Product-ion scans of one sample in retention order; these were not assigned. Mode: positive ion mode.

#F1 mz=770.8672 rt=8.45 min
- INTENSE: 226.9528 362.9293
- MODERATE: 430.9099 158.9659 227.9565
- FAINT: 294.9318 90.9808 498.9094 668.1718 702.1562 429.0933 727.4736 122.0963 245.1780 174.9289

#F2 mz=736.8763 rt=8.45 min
- INTENSE: 226.9521
- MODERATE: 158.9675 430.9113 362.9311
- FAINT: 606.0695 376.3178 227.9454 289.1933 230.9192 566.8965 524.8619 502.8709 715.5460 90.9808 239.0781 175.1313 294.9341 733.5786

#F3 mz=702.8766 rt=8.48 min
- INTENSE: 226.9503
- MODERATE: 362.9233 158.9642
- FAINT: 90.9744 227.9591 430.9201 294.9394 498.8893 363.9313

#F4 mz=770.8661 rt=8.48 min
- INTENSE: 226.9515
- MODERATE: 362.9229 158.9629
- FAINT: 430.9175 90.9784 227.9506 141.1078 695.2126 294.9511 498.9019

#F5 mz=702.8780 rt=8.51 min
- INTENSE: 226.9514
- MODERATE: 158.9635
- FAINT: 174.1291 430.9082 362.9382 363.9400 90.9712 242.9575 447.4008 317.9049 431.9240 228.9572 252.1640 349.2841 203.1923 227.9552 294.9393 498.8985

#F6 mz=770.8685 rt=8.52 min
- INTENSE: 226.9526
- MODERATE: 362.9272 430.9164
- FAINT: 117.8568 136.1180 566.8818 158.9719 499.9168 227.9494 483.3388 557.3759 294.9344

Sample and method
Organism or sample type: Pseudomonas aeruginosa
MS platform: microTOF LC
Genotype: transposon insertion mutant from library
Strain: PA14
Extract: ethyl acetate/methanol
Data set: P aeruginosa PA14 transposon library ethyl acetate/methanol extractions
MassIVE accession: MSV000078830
